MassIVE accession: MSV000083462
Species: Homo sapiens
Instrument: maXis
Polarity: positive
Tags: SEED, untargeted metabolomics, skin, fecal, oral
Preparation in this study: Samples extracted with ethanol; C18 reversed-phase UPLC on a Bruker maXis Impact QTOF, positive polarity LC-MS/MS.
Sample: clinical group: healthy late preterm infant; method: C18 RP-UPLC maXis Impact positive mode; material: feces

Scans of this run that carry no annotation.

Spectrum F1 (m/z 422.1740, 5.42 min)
# Vs [>60%]
263.0837
# S [25-60%]
281.0952	309.0885
# M [5-25%]
264.0877	419.2439	282.0979	422.1715	116.0726	420.2512	206.0847	310.0918
# W [<5%]
291.0758	180.9924	126.0566	376.1662	419.1678	292.0815	149.0970	420.3071	147.1185	162.9852	201.1565

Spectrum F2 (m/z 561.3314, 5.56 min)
# Vs [>60%]
561.3393
# S [25-60%]
307.0945	559.3304
# M [5-25%]
279.1594	227.1297	213.1127	189.1128	559.2565	337.1082	353.2003	125.0989	348.1925	351.2168	373.2226	355.2134	543.3167	175.0982	157.0889	171.1045	335.1858	111.0817	308.0973

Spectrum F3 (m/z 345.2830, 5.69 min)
# Vs [>60%]
85.0291
# M [5-25%]
285.2057	144.1017	345.2837	105.0339	183.1748	163.0755	86.0320
# W [<5%]
286.2095	95.0856	149.0599	109.1012	145.1041	201.1832	129.0779	133.0291	123.1180

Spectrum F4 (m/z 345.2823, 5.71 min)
# Vs [>60%]
85.0291
# M [5-25%]
144.1014	285.2046	105.0333	163.0748	345.2830	183.1741
# W [<5%]
147.1165	86.0326	95.0854	286.2098	109.1018	229.1416	175.1109	129.0777	165.1260	84.0815	81.0707	157.0993	193.1241	145.1036	106.0363

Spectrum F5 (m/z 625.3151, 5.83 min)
# Vs [>60%]
622.0248	625.3153
# M [5-25%]
623.0280	437.2124	540.0016	211.0924	438.2183
# W [<5%]
477.9884	558.0101	227.1260	475.9888	393.9694	455.9812	279.2299	413.9746	189.1117	541.0042	331.9532	623.3337	310.1766	415.2332	337.1025

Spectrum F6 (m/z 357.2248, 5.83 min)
# Vs [>60%]
121.0277	179.0697
# S [25-60%]
163.0740	105.0334
# M [5-25%]
125.0953	172.1314	155.1262	123.1161	109.0992	95.0848	149.0578	180.0743	129.0688	106.0368	97.0989	137.0984	149.0942	154.1227	247.0874	259.1194	133.0987	355.2854

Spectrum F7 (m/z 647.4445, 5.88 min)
# Vs [>60%]
335.2167
# S [25-60%]
337.1025
# M [5-25%]
336.2205	337.2309	355.1768
# W [<5%]
338.1063	333.2015	338.2355	369.1915	353.2111	337.1699

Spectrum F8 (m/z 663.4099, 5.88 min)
# Vs [>60%]
369.1920
# S [25-60%]
371.2070	353.1979	387.2029	351.1819
# M [5-25%]
663.4095	370.1959	351.2078	335.2172	269.1035	287.1150	285.0995	273.0984	349.1975	321.2018	365.1324	321.1115	247.0838	352.1872	337.1004	372.2095	661.3879

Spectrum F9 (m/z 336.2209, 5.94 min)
# Vs [>60%]
336.2202
# S [25-60%]
294.2442	247.0821	81.0686	135.1156	149.0931	276.2351
# M [5-25%]
105.0376	121.1009	316.2235	179.0037	79.0543	119.0810	131.0850	215.0198	334.1949	175.1441	93.0696	107.0866	149.0636

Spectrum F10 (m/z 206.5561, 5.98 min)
# Vs [>60%]
105.0338	197.0097
# S [25-60%]
179.0005
# M [5-25%]
95.0487	160.9882	150.9819	77.0396	168.9957	106.0351
# W [<5%]
116.9994	96.0536	202.0135

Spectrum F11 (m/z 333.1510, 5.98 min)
# Vs [>60%]
149.0586
# S [25-60%]
105.0330
# M [5-25%]
150.0620	215.0210	197.0106
# W [<5%]
179.0003	106.0364	160.9901	285.0620	267.0508	95.0489

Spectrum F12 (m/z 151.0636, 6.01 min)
# Vs [>60%]
105.0346
# S [25-60%]
95.0488	77.0389
# M [5-25%]
149.0587	106.0379
# W [<5%]
96.0521	78.0425	107.0393

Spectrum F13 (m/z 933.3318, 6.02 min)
# Vs [>60%]
619.2191
# S [25-60%]
620.2225
# M [5-25%]
621.2205	637.2288	469.0432
# W [<5%]
638.2321	622.2214	451.0341	470.0470	623.2147	660.2450	639.2327

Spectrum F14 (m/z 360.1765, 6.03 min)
# Vs [>60%]
149.0583
# S [25-60%]
105.0330
# M [5-25%]
150.0618
# W [<5%]
106.0360	201.1480	95.0482

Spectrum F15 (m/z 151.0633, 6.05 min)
# Vs [>60%]
105.0345
# S [25-60%]
95.0486	77.0388
# M [5-25%]
149.0585	106.0375
# W [<5%]
96.0521	78.0418

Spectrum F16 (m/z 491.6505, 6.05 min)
# Vs [>60%]
334.0930	149.0583
# S [25-60%]
105.0328	475.1016
# M [5-25%]
371.0759	335.0956	215.0203	389.0863	285.0613	476.1044	150.0618	197.0101	267.0508
# W [<5%]
178.9995	345.0616	106.0363	273.0743	372.0791	336.0910	390.0894	160.9898	477.1071

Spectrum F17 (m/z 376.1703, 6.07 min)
# Vs [>60%]
149.0580
# M [5-25%]
105.0326	150.0615
# W [<5%]
106.0360	151.0635

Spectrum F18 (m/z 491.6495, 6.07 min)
# Vs [>60%]
334.0923	149.0581
# S [25-60%]
105.0325	475.0998
# M [5-25%]
371.0754	335.0952	215.0203	285.0614	389.0854	476.1048	267.0501	197.0099	150.0615
# W [<5%]
178.9990	106.0358	345.0605	273.0733	372.0810	390.0902	477.1040	160.9891	336.0876

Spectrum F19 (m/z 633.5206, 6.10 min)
# Vs [>60%]
149.0579
# S [25-60%]
281.2433	299.2544
# M [5-25%]
263.2332	245.2232	150.0614	282.2464	97.1004	337.1010	155.1413	253.2489	300.2577	111.1157	264.2370	165.1255
# W [<5%]
179.1409	147.1145	125.1307	161.1304	151.1097	193.1563	83.0849

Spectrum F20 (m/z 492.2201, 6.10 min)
# Vs [>60%]
334.0918	149.0577
# S [25-60%]
105.0325	475.0999
# M [5-25%]
335.0948	371.0750	285.0613	215.0199	389.0852	476.1020	197.0094	267.0511	150.0602
# W [<5%]
373.2205	178.9998	106.0355	273.0750	345.0611	355.2097	372.0764	326.1605	336.0909

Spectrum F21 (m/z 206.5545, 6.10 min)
# Vs [>60%]
105.0336	197.0083
# S [25-60%]
178.9997
# M [5-25%]
95.0483	77.0388	160.9881	150.9829	168.9923	116.9970
# W [<5%]
155.0348	184.0049	148.9856

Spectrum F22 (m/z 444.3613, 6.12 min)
# Vs [>60%]
444.3612
# S [25-60%]
85.0276
# M [5-25%]
367.2791	144.0997	201.1453
# W [<5%]
135.1143	265.2491	109.1006	149.0570	247.2381	145.0994	373.2244	368.2806	95.0829	165.0891	283.1841	121.0987	86.0321	97.0631	297.1998	107.0869	105.0324

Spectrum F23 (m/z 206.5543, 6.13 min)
# Vs [>60%]
105.0327	197.0093
# S [25-60%]
178.9980
# M [5-25%]
95.0493	160.9893	150.9814	198.0121	168.9908	116.9988	77.0377	106.0336
# W [<5%]
196.9722

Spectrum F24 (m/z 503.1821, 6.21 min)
# Vs [>60%]
149.0570
# M [5-25%]
105.0323	150.0600	282.0774
# W [<5%]
193.0827	501.2782	99.0425	373.2202	501.3236	285.0586	337.1230	121.0258	163.0738	355.2117	151.0645	371.1870	197.0096

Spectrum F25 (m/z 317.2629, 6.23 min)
# Vs [>60%]
149.0572
# S [25-60%]
105.0320
# M [5-25%]
150.0603
# W [<5%]
106.0354	95.0837	109.0992	81.0692	95.0478	133.0997	147.1142	83.0848	107.0834	151.0633	97.0998

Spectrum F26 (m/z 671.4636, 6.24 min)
# Vs [>60%]
373.2188
# S [25-60%]
391.2290
# M [5-25%]
355.2087	374.2209	669.3150	337.0984	371.2048	671.4679	338.1001	392.2299	359.2123	261.0963
# W [<5%]
361.2247	356.2138	375.2253	669.4443	377.2096	149.0558	359.1695	365.1352	372.2068	353.1942

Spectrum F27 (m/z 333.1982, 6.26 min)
# Vs [>60%]
149.0570
# S [25-60%]
105.0316
# M [5-25%]
150.0610	215.0186
# W [<5%]
197.0104	106.0363	233.0653	287.1110	333.1948	267.0479	231.0865	247.0786	95.0489	178.9995	269.1059	285.0546	215.0551

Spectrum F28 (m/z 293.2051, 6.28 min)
# Vs [>60%]
293.2057	151.1093
# M [5-25%]
95.0477	165.1248	121.0632	152.1133	81.0335	163.1076
# W [<5%]
95.0834	105.0678	177.1234	149.0935	81.0688	93.0680	107.0464	131.0829	91.0518	121.0995	133.0985	275.1951	109.0622	135.1135

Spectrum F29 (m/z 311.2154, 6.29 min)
# Vs [>60%]
149.0571	293.2058
# S [25-60%]
105.0315
# M [5-25%]
294.2081	275.1979	107.0838
# W [<5%]
193.1386	151.1074	79.0541	95.0838	125.0936	211.1291	97.0986	93.0682	109.0975	295.2127	167.1049	81.0689	165.1229	121.0640	192.1350	193.1179

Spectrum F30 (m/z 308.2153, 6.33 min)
# Vs [>60%]
164.1040	192.1342
# M [5-25%]
293.2048	262.2121	290.2055	165.1071	193.1365	107.0837	138.1267	178.1189	125.0932
# W [<5%]
93.0685	99.0785	291.2078	79.0521	97.0997	294.2065	105.0675	135.0779	81.0690	122.0570	288.1913

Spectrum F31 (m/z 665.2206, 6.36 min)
# Vs [>60%]
351.1121	337.0971
# M [5-25%]
352.1154	338.1008
# W [<5%]
353.1191	339.1040	371.2021	335.2112	337.2292	369.1883	367.1738

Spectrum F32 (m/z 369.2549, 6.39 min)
# Vs [>60%]
151.1087	277.2094
# S [25-60%]
165.1242	81.0324
# M [5-25%]
95.0475	133.0985	107.0832	109.0983	147.1137	93.0689	161.1292	81.0688	249.2155	85.0276	95.0836	231.2066	135.1135	105.0675	121.0989	125.0934	91.0529	119.0827

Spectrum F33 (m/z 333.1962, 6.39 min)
# Vs [>60%]
149.0564
# S [25-60%]
105.0312
# M [5-25%]
150.0585	331.1808	333.1953
# W [<5%]
215.0156	197.0075	106.0350	135.1157	179.0004	95.0818	151.0606	95.0467	107.0850	217.0702

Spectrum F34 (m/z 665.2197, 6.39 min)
# Vs [>60%]
351.1120	337.0970
# S [25-60%]
352.1161
# M [5-25%]
338.1001	663.4119
# W [<5%]
353.1188	367.1670	371.2021	335.2126	339.1030	365.1566	333.1962	353.1947	337.2268	351.2084	335.1179	331.1825	133.0841	334.2036	347.2056	353.0805	369.1873

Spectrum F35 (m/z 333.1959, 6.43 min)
# Vs [>60%]
149.0562
# S [25-60%]
105.0315
# M [5-25%]
333.1958	150.0592	331.1786	215.0183
# W [<5%]
178.9989	131.0829	197.0076	267.0475	261.0946	106.0348

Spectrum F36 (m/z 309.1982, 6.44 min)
# Vs [>60%]
165.0872
# M [5-25%]
193.1177	166.0903	179.1026
# W [<5%]
263.1935	151.1082	291.1890	149.0559	107.0834	245.1853	123.0409	135.0772	109.0250	177.1236	194.1205	105.0305	205.1534	125.0930	93.0672	167.0993	153.0878	179.1390

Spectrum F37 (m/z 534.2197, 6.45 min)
# Vs [>60%]
149.0561
# M [5-25%]
150.0594	105.0313	193.0813
# W [<5%]
113.0579	351.1325	347.1004	531.3516	417.1396	194.0846	278.0753	307.1072

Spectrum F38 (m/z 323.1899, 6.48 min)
# Vs [>60%]
136.9965
# M [5-25%]
155.0071	109.0020
# W [<5%]
211.0686	138.0005	107.0836	105.0303

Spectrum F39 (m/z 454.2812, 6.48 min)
# Vs [>60%]
313.2654
# M [5-25%]
314.2686	282.2738	155.0077
# W [<5%]
81.0700	98.9818	451.2243	283.2754	109.0983	95.0831	369.1859	315.2709	147.1156	239.2318	105.0317	351.1743	216.0581	387.1379	123.1154	133.0973	257.2408	452.2346

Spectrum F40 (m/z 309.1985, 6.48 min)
# Vs [>60%]
165.0869
# M [5-25%]
193.1174	179.1029	166.0904	263.1912	151.1083	105.0309	93.0684
# W [<5%]
291.1919	163.0708	247.2011	192.1330	293.2030	109.0270	81.0677	125.0942	107.0836	149.0574	153.0871	245.1841	207.1295	145.0980

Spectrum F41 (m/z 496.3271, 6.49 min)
# Vs [>60%]
184.0688
# M [5-25%]
104.1048	496.3277	124.9968	185.0716	86.0950
# W [<5%]
313.2660	478.3179	258.1020	105.1084	479.3158	166.0603

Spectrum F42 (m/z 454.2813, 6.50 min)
# Vs [>60%]
313.2662
# M [5-25%]
314.2699	282.2735	95.0842	369.1848	155.0062	109.1008	423.1628	105.0329	149.0574	351.1764	451.2148
# W [<5%]
315.2703	452.2239	451.2966	97.0989	189.1137	107.0829	405.1269	67.0545	165.1208	451.2526

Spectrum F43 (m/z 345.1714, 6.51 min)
# Vs [>60%]
163.0712	105.0311
# M [5-25%]
164.0751	291.0912	345.1712	235.0275	131.0829	106.0316	155.0627	119.0837	149.0552	135.0762
# W [<5%]
117.0675	285.0599	93.0692	235.0027	97.0989	123.1159	175.0668

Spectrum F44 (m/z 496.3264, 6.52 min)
# Vs [>60%]
184.0684
# M [5-25%]
104.1046	496.3270	124.9967	185.0719	86.0948
# W [<5%]
313.2648	478.3153	258.1048	314.2688	105.1070

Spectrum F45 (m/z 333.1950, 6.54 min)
# Vs [>60%]
149.0561
# S [25-60%]
105.0308
# M [5-25%]
150.0596
# W [<5%]
333.1938	106.0338	331.1774	178.9987	215.0154	197.0064	247.0759	95.0506	95.0828	135.1150	331.1440

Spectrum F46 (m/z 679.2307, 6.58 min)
# Vs [>60%]
337.0945	365.1252
# M [5-25%]
338.0987	366.1284	335.1800	353.1891	677.3141	659.3047
# W [<5%]
660.3086	333.1924	334.1977	336.1841	354.1933	367.1324	339.1003	337.2223	317.1695	163.0710	337.1895

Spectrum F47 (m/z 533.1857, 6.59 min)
# Vs [>60%]
503.1226	105.0308	362.1173	163.0709
# S [25-60%]
504.1259
# M [5-25%]
215.0163	521.1335	399.0993	164.0736	106.0339	363.1209	505.1267	197.0063
# W [<5%]
359.0698	364.1136	178.9964	522.1357	160.9866	341.0586	301.0993	400.1057	255.0450

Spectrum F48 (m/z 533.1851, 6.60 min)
# Vs [>60%]
105.0307	503.1226	163.0707	362.1169
# S [25-60%]
504.1262
# M [5-25%]
215.0162	521.1331	399.1002	106.0342	164.0740	363.1199	197.0065	505.1276	359.0673	178.9970
# W [<5%]
522.1362	531.3464	341.0593	149.0554	381.0909	255.0459	400.1030

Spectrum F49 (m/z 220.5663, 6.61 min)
# Vs [>60%]
215.0167	105.0313	197.0068
# S [25-60%]
178.9963	150.9791
# M [5-25%]
95.0469	168.9898	160.9872	77.0374	216.0180	209.0172
# W [<5%]
116.9968	106.0358	148.9846	212.9768	151.9798	198.0091	219.0116

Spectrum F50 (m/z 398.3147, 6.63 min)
# Vs [>60%]
85.0259	398.3145
# M [5-25%]
144.0967	339.2392	105.0320	135.1123	215.0187	86.0299	379.3052
# W [<5%]
269.1629	219.2075	329.1882	149.1277	327.1702	153.1223	109.0968	147.1120	237.2146	345.1668	163.0729	340.2496	197.0086

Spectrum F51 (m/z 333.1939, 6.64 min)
# Vs [>60%]
149.0551
# S [25-60%]
105.0306
# M [5-25%]
150.0588
# W [<5%]
215.0147	106.0349	150.9796	331.2016	197.0041	149.0116	253.0057	151.0588

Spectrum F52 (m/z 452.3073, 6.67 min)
# Vs [>60%]
155.0659
# S [25-60%]
163.1283	145.1179	157.0810
# M [5-25%]
317.1870	217.1007	89.0575	173.0764	111.0407	255.1517	156.0686	261.1251	107.0665	101.0927	295.0639	149.0554	318.1881
# W [<5%]
449.2354	105.0303	164.1324	113.0565	273.1615

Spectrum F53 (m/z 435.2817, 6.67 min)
# Vs [>60%]
155.0656
# M [5-25%]
111.0413	157.0811	163.1283	89.0578	173.0757	145.1187	217.1009	156.0693	107.0664	101.0929	317.1864	266.2749	261.1258
# W [<5%]
127.0718	295.0644	83.0472	113.0549	149.0543	105.0300	158.0857	255.1520

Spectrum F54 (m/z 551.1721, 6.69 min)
# Vs [>60%]
149.0550
# M [5-25%]
105.0303	150.0583	193.0796
# W [<5%]
163.0710

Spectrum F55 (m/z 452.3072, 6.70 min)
# Vs [>60%]
155.0659
# S [25-60%]
163.1281	145.1172
# M [5-25%]
89.0565	157.0818	173.0755	261.1262	111.0409	317.1860	331.1397	217.1011	156.0703	255.1497	295.0653	149.0523	107.0667	163.0681	67.0525	313.1507
# W [<5%]
105.0297	164.1292	95.0844

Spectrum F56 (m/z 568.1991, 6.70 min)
# Vs [>60%]
149.0550
# M [5-25%]
193.0804	150.0586	105.0302
# W [<5%]
233.0702	381.0828	194.0826	227.1653	385.1079	163.0695	451.1153	565.2859

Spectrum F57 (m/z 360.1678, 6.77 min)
# Vs [>60%]
163.0698	105.0301
# M [5-25%]
215.0151	164.0732	197.0052	106.0339
# W [<5%]
178.9955	95.0466	160.9861	77.0367

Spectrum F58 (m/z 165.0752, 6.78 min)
# Vs [>60%]
105.0316
# S [25-60%]
95.0463
# M [5-25%]
77.0369	106.0345
# W [<5%]
96.0497	78.0403	163.0700

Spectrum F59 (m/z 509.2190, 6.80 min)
# Vs [>60%]
163.0696	105.0301	503.1184	362.1145	399.0960
# S [25-60%]
301.0984	504.1246
# M [5-25%]
215.0145	381.0863	164.0730	400.1006	197.0051	319.0377	363.1164	106.0336	261.0690	505.1267	184.0672
# W [<5%]
295.0765	178.9958	382.0907	313.0819

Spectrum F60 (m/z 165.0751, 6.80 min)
# Vs [>60%]
105.0314
# S [25-60%]
95.0461
# M [5-25%]
77.0367	106.0345
# W [<5%]
96.0496	78.0400	163.0695
